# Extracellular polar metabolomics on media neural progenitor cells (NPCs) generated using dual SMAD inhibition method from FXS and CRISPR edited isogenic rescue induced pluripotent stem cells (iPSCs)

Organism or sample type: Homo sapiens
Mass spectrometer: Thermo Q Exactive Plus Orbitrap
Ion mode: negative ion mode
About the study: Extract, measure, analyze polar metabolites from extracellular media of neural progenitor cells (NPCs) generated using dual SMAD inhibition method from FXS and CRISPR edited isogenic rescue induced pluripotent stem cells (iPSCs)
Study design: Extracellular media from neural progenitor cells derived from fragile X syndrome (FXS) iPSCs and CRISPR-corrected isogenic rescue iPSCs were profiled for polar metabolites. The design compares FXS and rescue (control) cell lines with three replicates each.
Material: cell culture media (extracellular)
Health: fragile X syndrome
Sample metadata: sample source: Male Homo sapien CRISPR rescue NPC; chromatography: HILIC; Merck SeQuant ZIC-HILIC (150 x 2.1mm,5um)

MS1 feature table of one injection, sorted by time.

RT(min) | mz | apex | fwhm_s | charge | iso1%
10.21 | 427.061 | 2.1e5 | 40 | 1 | 18
10.21 | 134.972 | 1.3e5 | 121 | - | -
10.21 | 231.941 | 1.2e5 | 13 | - | -
10.21 | 209.934 | 8.8e4 | 40 | - | -
10.21 | 283.104 | 7.6e4 | 32 | - | -
10.21 | 303.090 | 6.4e4 | 29 | - | -
10.23 | 118.040 | 6.1e5 | 50 | - | -
10.23 | 91.029 | 5.6e5 | 10 | - | -
10.23 | 130.040 | 4.3e5 | 11 | - | -
10.23 | 147.067 | 4.2e5 | 52 | - | -
10.23 | 202.073 | 2.4e5 | 26 | - | -
10.23 | 187.062 | 2.2e5 | 10 | - | -
10.23 | 144.056 | 1.9e5 | 36 | - | -
10.23 | 213.089 | 1.6e5 | 10 | - | -
10.23 | 214.073 | 1.4e5 | 11 | - | -
10.23 | 116.024 | 1.2e5 | 6 | - | -
10.23 | 123.019 | 1.1e5 | 23 | - | -
10.23 | 161.082 | 1.0e5 | 6 | - | -
10.23 | 119.060 | 1.0e5 | 47 | - | -
10.23 | 212.094 | 9.9e4 | 6 | - | -
10.23 | 172.969 | 9.3e4 | 7 | - | -
10.23 | 200.093 | 9.1e4 | 9 | - | -
10.23 | 169.051 | 8.5e4 | 23 | - | -
10.23 | 96.055 | 8.4e4 | 9 | - | -
10.23 | 178.061 | 8.0e4 | 9 | - | -
10.23 | 146.054 | 7.9e4 | 10 | - | -
10.23 | 203.093 | 7.5e4 | 9 | - | -
10.23 | 252.100 | 7.2e4 | 38 | - | -
10.23 | 191.093 | 7.1e4 | 6 | - | -
10.23 | 165.066 | 6.4e4 | 19 | - | -
10.23 | 235.953 | 5.9e4 | 34 | - | -
10.23 | 167.057 | 5.8e4 | 13 | - | -
10.23 | 74.989 | 5.8e4 | 23 | - | -
10.23 | 172.051 | 5.7e4 | 7 | - | -
10.23 | 185.046 | 5.7e4 | 7 | - | -
10.25 | 201.077 | 1.4e5 | 29 | - | -
10.25 | 183.067 | 1.0e5 | 26 | - | -
10.25 | 156.056 | 1.0e5 | 6 | - | -
10.25 | 429.056 | 9.6e4 | 36 | - | -
10.25 | 211.073 | 9.3e4 | 7 | - | -
